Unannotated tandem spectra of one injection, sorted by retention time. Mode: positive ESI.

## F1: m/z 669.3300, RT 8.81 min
strong (>30%): 669.329 613.268 557.206 369.182
medium (5-30%): 313.120 283.109 181.026
weak (<5%): 383.198 245.093

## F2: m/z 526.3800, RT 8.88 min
strong (>30%): 185.077 184.073 104.107
medium (5-30%): 526.376 508.366 507.363 186.077 105.110

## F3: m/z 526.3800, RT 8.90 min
strong (>30%): 508.331 507.463 184.057
medium (5-30%): 185.062

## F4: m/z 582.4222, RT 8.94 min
strong (>30%): 283.263
medium (5-30%): 526.184 524.371 394.084 184.073 104.107
weak (<5%): 526.697 526.261 506.350 447.268 393.088 385.187 338.030 337.020

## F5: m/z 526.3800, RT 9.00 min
strong (>30%): 185.077 184.073 104.107
medium (5-30%): 526.376 508.366 186.077 105.110
weak (<5%): 507.364

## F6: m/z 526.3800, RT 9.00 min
strong (>30%): 508.451 507.467 184.062
medium (5-30%): 186.055 185.062
weak (<5%): 506.475

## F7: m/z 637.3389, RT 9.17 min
strong (>30%): 637.342 581.290 581.219 353.187
medium (5-30%): 525.229 525.166 393.086 297.125 241.062 165.031
weak (<5%): 469.113 356.219 355.215 337.023

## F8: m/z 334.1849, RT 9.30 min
strong (>30%): 317.169 316.208 299.171 171.044 168.963 148.950 115.048 101.025 97.052
medium (5-30%): 271.183 167.066 113.032 108.985 99.003

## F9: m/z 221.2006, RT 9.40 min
strong (>30%): 203.087
medium (5-30%): 193.180 179.117 175.164 163.031 147.110 125.076
weak (<5%): 204.256 185.171 165.082 158.986 151.166 121.014 113.066

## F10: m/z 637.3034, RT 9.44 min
strong (>30%): 581.297 393.120
medium (5-30%): 525.225 469.158 449.179 413.087 363.291 337.061
weak (<5%): 619.470 371.142 356.281 355.246 315.170

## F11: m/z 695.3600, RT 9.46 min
strong (>30%): 678.406 677.324 637.363 635.557
medium (5-30%): 686.886 659.340 621.414 619.293 607.333 565.376 471.225 457.159 453.242 365.218

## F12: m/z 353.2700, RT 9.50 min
strong (>30%): 335.262 293.269 265.114
medium (5-30%): 334.312 317.340 311.197 307.201 295.206 279.253 223.073 208.993 193.227 165.177 123.061

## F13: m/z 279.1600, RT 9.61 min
strong (>30%): 261.117 204.991
medium (5-30%): 243.103 233.171 223.160 221.129 219.144 209.109 195.062 179.137 165.047 151.120 148.941 137.014

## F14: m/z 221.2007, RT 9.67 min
strong (>30%): 203.096
medium (5-30%): 193.213 179.170 175.038 165.129 163.183 161.088 155.119 149.146 147.193 137.080 123.001 121.088 81.038

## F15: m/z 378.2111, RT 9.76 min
strong (>30%): 360.284 360.222 319.778 222.981 151.847 150.133 141.091 101.059 99.044 97.065
medium (5-30%): 95.907

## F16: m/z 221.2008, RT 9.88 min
strong (>30%): 203.159 179.118
medium (5-30%): 193.184 177.209 175.153 165.177 163.159 161.185 113.064 109.122
weak (<5%): 153.199 139.158 137.141 133.038

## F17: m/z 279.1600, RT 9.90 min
strong (>30%): 261.196 205.030 148.958
medium (5-30%): 243.188 233.250 223.110 219.135 209.113 195.185 163.102 151.148 137.078 109.093 95.066

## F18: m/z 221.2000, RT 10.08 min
strong (>30%): 203.111 175.072 161.018
medium (5-30%): 193.113 180.202 179.099 177.114 164.175 163.071 125.035 109.084
weak (<5%): 191.070 133.121 124.070

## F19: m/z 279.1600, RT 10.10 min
strong (>30%): 261.148 204.984
medium (5-30%): 243.108 233.043 223.123 221.108 219.156 167.035 151.074 149.010 123.048 109.083
weak (<5%): 209.126 137.110

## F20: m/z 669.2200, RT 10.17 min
strong (>30%): 651.507 613.482 611.340 609.431 584.256 582.469 581.502 539.326
medium (5-30%): 650.867 625.079 453.398 389.361 325.257 311.185

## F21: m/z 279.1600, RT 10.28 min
strong (>30%): 261.173 205.026
medium (5-30%): 262.330 243.307 233.282 219.084 195.135 179.171 165.152 151.117 148.952 137.034
weak (<5%): 167.130 122.971

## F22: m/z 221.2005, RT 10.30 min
strong (>30%): 203.084
medium (5-30%): 193.154 179.155 175.156 165.161 163.158 161.014 147.015 125.103 123.089 121.159 113.083 109.127
weak (<5%): 155.119

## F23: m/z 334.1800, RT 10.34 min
strong (>30%): 317.320
medium (5-30%): 299.332 278.262 264.252 252.245 250.253 238.240 226.221 224.167 212.178 198.174 184.226
weak (<5%): 156.093 149.026

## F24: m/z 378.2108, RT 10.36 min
strong (>30%): 361.296 360.301
medium (5-30%): 343.267 332.241 318.089 293.136 260.212 248.264 195.172 165.165 115.036 113.068 111.077 99.078

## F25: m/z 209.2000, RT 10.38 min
strong (>30%): 191.085 167.042
medium (5-30%): 192.186 181.073 177.183 152.047 151.004 149.005 139.127
weak (<5%): 173.115 137.097 135.079 125.079 113.139

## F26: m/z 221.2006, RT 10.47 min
strong (>30%): 203.146
medium (5-30%): 204.068 193.220 179.189 175.119 165.089 163.068 161.159 155.134 151.158 137.148 132.963 123.153 109.011

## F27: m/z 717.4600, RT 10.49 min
strong (>30%): 700.285
medium (5-30%): 644.334 532.284 191.019
weak (<5%): 643.601 588.129 410.095

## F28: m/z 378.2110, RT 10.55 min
strong (>30%): 361.251 360.155 248.126 115.101
medium (5-30%): 343.182 337.127 318.220 156.972 141.051 122.984 112.991 111.102 99.033 97.048

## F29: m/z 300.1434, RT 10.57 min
strong (>30%): 283.152 282.101
medium (5-30%): 265.293 254.202 240.240
weak (<5%): 284.166 258.305 257.231 237.197 216.031 195.180 182.976 178.071 98.918

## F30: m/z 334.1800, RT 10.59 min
strong (>30%): 317.347
medium (5-30%): 299.292 278.277 264.227 250.192 226.288 224.222 212.213 210.194 198.242 184.183
weak (<5%): 236.270 137.060 123.014

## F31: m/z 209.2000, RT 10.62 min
strong (>30%): 191.109 167.070 149.049
medium (5-30%): 192.244 182.236 177.160 166.139 153.035 152.199 151.133 135.119
weak (<5%): 139.126 121.063 111.055

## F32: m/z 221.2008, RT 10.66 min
strong (>30%): 203.092 163.153
medium (5-30%): 193.208 179.105 177.144 175.165 165.186 161.056 155.032 151.194 133.138 125.042 123.091 109.085

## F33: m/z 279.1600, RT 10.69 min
strong (>30%): 261.180 205.012
medium (5-30%): 243.156 233.115 223.182 221.245 219.134 209.082 191.052 167.056 151.021 148.938 137.080 123.093

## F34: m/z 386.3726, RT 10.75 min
strong (>30%): 369.151 368.256
medium (5-30%): 354.341 351.277 341.175 333.215 327.240 323.152 310.232 309.247 256.137 255.170 167.025 155.017

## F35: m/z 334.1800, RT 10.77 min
strong (>30%): 317.273
medium (5-30%): 316.295 299.269 278.269 264.212 252.286 238.211 224.197 210.238 171.114 169.117 149.098 100.999 97.073

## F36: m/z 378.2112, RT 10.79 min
strong (>30%): 361.135 360.179 99.044
medium (5-30%): 336.207 318.089 315.261 293.124 251.273 156.999 141.120 122.995 115.045 113.008 97.057

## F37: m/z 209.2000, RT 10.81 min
strong (>30%): 191.109 167.064 149.074
medium (5-30%): 182.160 173.183 165.163 163.183 152.195 151.129 139.138 135.067 124.099 123.118
weak (<5%): 113.077

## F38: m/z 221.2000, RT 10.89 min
strong (>30%): 203.131
medium (5-30%): 204.197 193.143 179.190 177.147 175.208 165.008 163.136 161.108 147.135 137.061 111.091
weak (<5%): 149.144 109.093

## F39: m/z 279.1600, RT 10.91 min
strong (>30%): 261.188 205.076 148.973
medium (5-30%): 243.224 233.093 223.198 221.221 219.183 209.131 167.112 151.156 137.023 123.051 109.071

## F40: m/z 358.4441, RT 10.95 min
strong (>30%): 341.220
medium (5-30%): 340.236 323.174 322.241 313.231 298.156 281.126
weak (<5%): 305.113 299.093 295.265 287.209 283.102 183.107 169.049

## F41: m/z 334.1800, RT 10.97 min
strong (>30%): 317.283
medium (5-30%): 316.281 299.259 257.123 238.262 171.078 169.078 148.972 115.016 112.975 109.018 101.050 99.079 97.009

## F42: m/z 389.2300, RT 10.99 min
strong (>30%): 389.232
medium (5-30%): 371.365 371.292 296.330 255.117 222.030 183.062 177.161 149.023 135.117 123.116 123.080 123.041 109.101

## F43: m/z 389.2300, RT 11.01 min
strong (>30%): 372.167 371.248
medium (5-30%): 380.003 354.195 353.167 345.210 343.182 333.299 331.179 329.172 296.283 279.206 277.121 123.028

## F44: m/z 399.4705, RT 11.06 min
strong (>30%): 213.054 199.073
medium (5-30%): 381.315 353.319 299.161 296.294 267.120 214.057 209.078 195.099 183.063 181.083 143.010 123.041

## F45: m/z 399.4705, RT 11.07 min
strong (>30%): 299.206
medium (5-30%): 381.386 363.318 339.282 311.343 255.297 199.055
weak (<5%): 382.342 341.322 325.328 300.314 269.208 267.183 209.222

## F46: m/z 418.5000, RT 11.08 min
strong (>30%): 376.455 358.445
medium (5-30%): 377.458 357.439
weak (<5%): 375.449

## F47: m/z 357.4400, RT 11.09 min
strong (>30%): 357.439
weak (<5%): 287.006

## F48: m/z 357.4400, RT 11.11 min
strong (>30%): 339.251
medium (5-30%): 340.240 321.370 311.251 297.054 283.215 269.242 267.138 225.074 209.101 197.177 171.063 169.129 123.041

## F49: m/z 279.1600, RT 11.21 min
strong (>30%): 261.223 205.028 166.995 148.996
medium (5-30%): 243.204 223.229 219.162 208.974 181.158 165.136 151.082 137.074 123.087 95.065

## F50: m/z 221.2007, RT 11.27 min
strong (>30%): 203.142
medium (5-30%): 204.101 193.157 179.055 175.143 165.082 163.016 151.072 149.076 136.130 125.019 113.113 111.118
weak (<5%): 109.126

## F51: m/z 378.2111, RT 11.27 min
strong (>30%): 360.291 360.181 360.115 195.142 141.091 123.080 115.075 99.044 97.065

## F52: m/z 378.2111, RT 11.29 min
strong (>30%): 361.235 360.172
medium (5-30%): 343.245 319.223 318.281 315.180 248.089 157.114 140.919 123.107 115.061 113.098 99.056 97.081

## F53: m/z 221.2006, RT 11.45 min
strong (>30%): 203.127 179.049
medium (5-30%): 204.069 193.111 177.054 175.200 163.058 161.058 147.095 136.966 125.091 123.036 121.086 111.065

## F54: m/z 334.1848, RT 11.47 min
strong (>30%): 317.233 316.282 299.230 169.111 101.045 97.070
medium (5-30%): 171.127 157.105 149.066 123.096 114.942 113.015 108.996 99.053

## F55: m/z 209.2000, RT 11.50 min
strong (>30%): 191.072 167.000 148.935
medium (5-30%): 192.008 182.233 163.153 153.048 151.103 139.067
weak (<5%): 181.070 177.123 166.112 113.065 109.059

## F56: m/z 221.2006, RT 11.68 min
strong (>30%): 203.109
medium (5-30%): 204.023 185.181 179.109 175.172 164.079 163.077 162.024 161.084 150.170 133.045 125.135 120.944 109.108

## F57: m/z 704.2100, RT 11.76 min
strong (>30%): 669.238 447.062 446.074 445.084 431.091 373.057
medium (5-30%): 686.537 668.524 429.998 429.097 371.035 357.085 355.206 222.947

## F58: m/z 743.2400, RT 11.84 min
strong (>30%): 725.426 685.371 683.437
medium (5-30%): 726.604 724.324 658.373 613.462 612.441 611.400 597.345 555.158 409.127 325.228 311.236

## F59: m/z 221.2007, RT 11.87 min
strong (>30%): 203.123 175.164
medium (5-30%): 193.178 179.189 177.175 165.090 163.090 162.072 161.208 133.065 123.050 113.065 111.107
weak (<5%): 151.145

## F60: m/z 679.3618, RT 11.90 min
strong (>30%): 662.612 661.459 621.373 619.426
medium (5-30%): 633.339 614.783 595.430 594.438 591.523 563.306 549.227 481.016 472.278 345.225

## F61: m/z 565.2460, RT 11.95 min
strong (>30%): 509.166
medium (5-30%): 453.101 335.129 279.041 271.139
weak (<5%): 241.145 215.081

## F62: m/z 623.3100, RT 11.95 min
strong (>30%): 623.316
medium (5-30%): 435.159 434.156 433.153
weak (<5%): 567.252 566.252 379.097 378.094 377.090 296.113 295.108 244.997 148.120 147.116

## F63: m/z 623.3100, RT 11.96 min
strong (>30%): 567.330 435.196 434.207 433.216
medium (5-30%): 566.354 511.255 510.268 454.169 379.152 378.145 377.129 352.193 336.220 272.234

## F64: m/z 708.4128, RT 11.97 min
strong (>30%): 621.363
medium (5-30%): 699.961 691.608 690.681 648.559 632.553 623.187 578.371
weak (<5%): 689.644 650.385 649.451 644.982 588.576 534.311

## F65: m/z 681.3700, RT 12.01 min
strong (>30%): 622.356
medium (5-30%): 673.148 663.588 623.381 621.379 500.527 262.286
weak (<5%): 662.810 639.427 607.475 593.516 551.557 518.603 501.536

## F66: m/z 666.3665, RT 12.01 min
strong (>30%): 621.309 509.185
medium (5-30%): 565.247 453.122 433.154 335.177 279.114 271.206
weak (<5%): 223.052 215.143

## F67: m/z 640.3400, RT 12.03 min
strong (>30%): 177.112 133.086
medium (5-30%): 633.745 565.616 438.867 434.159 416.422 388.196 371.236 313.050 285.819 281.852 254.972 192.986

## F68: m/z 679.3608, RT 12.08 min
strong (>30%): 662.550
medium (5-30%): 661.472 635.277 621.609 619.284 579.521 563.320 561.416 533.455 484.492 477.527 455.239 277.184 160.866

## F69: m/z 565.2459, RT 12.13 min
strong (>30%): 509.186
medium (5-30%): 547.436 453.183 335.171 279.129 271.196
weak (<5%): 548.366 546.480 241.178 215.180

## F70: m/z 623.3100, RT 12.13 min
strong (>30%): 623.316
medium (5-30%): 435.159 434.156
weak (<5%): 511.186 433.153 378.092 343.222 273.212 272.208 271.200 244.997 223.050 148.120 147.117

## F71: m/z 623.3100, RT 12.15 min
strong (>30%): 567.275
medium (5-30%): 605.531 566.323 511.222 510.305 337.235 336.195 335.288 273.166 272.180 271.264
weak (<5%): 614.915 243.147 242.192

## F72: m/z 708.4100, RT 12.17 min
strong (>30%): 691.484 690.532 673.382 648.426 623.403
medium (5-30%): 689.689 672.236 650.319 645.149 631.846 621.279 620.293 537.026 437.270

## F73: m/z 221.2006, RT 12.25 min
strong (>30%): 203.163 174.959
medium (5-30%): 193.112 179.071 177.187 163.119 162.067 161.107 150.136 147.087 133.032 125.066 122.842 109.042

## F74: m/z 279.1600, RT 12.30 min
strong (>30%): 261.179 204.997 149.005
medium (5-30%): 243.253 223.225 219.233 181.018 179.093 167.043 165.156 151.060 137.042 123.081 109.095

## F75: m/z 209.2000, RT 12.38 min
strong (>30%): 191.116 149.015
medium (5-30%): 192.105 182.156 172.980 167.157 153.155 152.069 150.924 139.113 121.109 109.056
weak (<5%): 113.081 100.068

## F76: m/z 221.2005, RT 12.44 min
strong (>30%): 203.151
medium (5-30%): 204.147 193.241 179.121 177.094 163.168 161.156 159.114 133.067 125.126 119.129
weak (<5%): 165.210 123.086 112.967

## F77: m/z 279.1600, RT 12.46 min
strong (>30%): 261.258 205.019 149.017
medium (5-30%): 243.163 233.254 223.123 219.192 209.067 195.003 166.987 151.133 137.001 123.052 95.108

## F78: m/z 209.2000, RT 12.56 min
strong (>30%): 191.119 167.013 149.047
medium (5-30%): 192.231 182.162 166.080 163.201 153.058 152.113 139.146
weak (<5%): 180.988 177.188 127.120 109.074

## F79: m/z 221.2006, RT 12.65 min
strong (>30%): 203.099
medium (5-30%): 193.048 179.102 177.025 175.182 163.114 161.064 150.122 133.010 125.026 123.036 113.067
weak (<5%): 164.166 135.055

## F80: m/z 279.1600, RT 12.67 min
strong (>30%): 261.138 204.986
medium (5-30%): 243.121 233.127 221.074 219.096 167.007 151.097 148.947 137.089 123.087 95.099
weak (<5%): 209.092 109.074

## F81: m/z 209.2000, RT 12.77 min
strong (>30%): 191.090 149.002
medium (5-30%): 192.116 167.133 163.176 152.150 151.152 135.081
weak (<5%): 173.049 166.140 139.083 121.094 110.136 100.087

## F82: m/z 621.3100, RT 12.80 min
strong (>30%): 621.308
medium (5-30%): 565.247 509.184 117.010
weak (<5%): 591.300 535.236 453.122 433.153 377.091 363.172 335.177 279.115 271.205 215.143

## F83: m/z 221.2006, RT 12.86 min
strong (>30%): 203.251
medium (5-30%): 193.129 179.078 178.133 175.124 165.112 163.039 161.094 159.115 147.093 135.027 123.127 111.042
weak (<5%): 180.085

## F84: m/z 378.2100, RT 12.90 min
strong (>30%): 360.215 350.725 293.855 223.107 141.091 115.075 113.060 101.059 99.044 97.064 96.030

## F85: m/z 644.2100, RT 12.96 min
strong (>30%): 133.085
medium (5-30%): 558.304 553.925 394.804 359.072 333.948 245.263 230.283 190.182 187.002 183.986 179.952 177.201 177.112

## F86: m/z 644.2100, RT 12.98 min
strong (>30%): 627.417 626.339 594.985 459.268 373.032
medium (5-30%): 609.145 584.372 559.156 447.163 372.031 370.914 357.085 355.961 355.084

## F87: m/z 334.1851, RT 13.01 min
strong (>30%): 317.085 316.276 257.144 171.078 169.057 115.057 113.001 111.029 101.059 97.078
medium (5-30%): 166.955 123.037 109.002 99.054

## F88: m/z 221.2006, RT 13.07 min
strong (>30%): 203.101
medium (5-30%): 204.091 193.202 189.047 179.067 177.125 175.192 163.117 161.084 147.050 133.095 113.038
weak (<5%): 150.173 139.104

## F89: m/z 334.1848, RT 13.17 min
strong (>30%): 317.193 316.377 299.105 171.124 112.961 100.983
medium (5-30%): 169.050 166.891 149.016 141.069 114.993 109.017 99.072 97.013

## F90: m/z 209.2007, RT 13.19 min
strong (>30%): 191.121 149.094
medium (5-30%): 182.194 173.209 167.052 165.211 163.009 150.975 139.094 135.026 113.098
weak (<5%): 192.206 132.955 125.028

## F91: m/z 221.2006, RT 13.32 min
strong (>30%): 203.173
medium (5-30%): 193.204 189.063 179.167 175.139 164.133 163.171 161.065 151.141 147.043 137.060 133.080 123.060 102.014

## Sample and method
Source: Homo sapiens
MS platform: LTQ Velos ETD
Method: LC-MS/MS lipidomics positive mode
Clinical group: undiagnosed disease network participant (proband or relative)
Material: blood plasma
Project: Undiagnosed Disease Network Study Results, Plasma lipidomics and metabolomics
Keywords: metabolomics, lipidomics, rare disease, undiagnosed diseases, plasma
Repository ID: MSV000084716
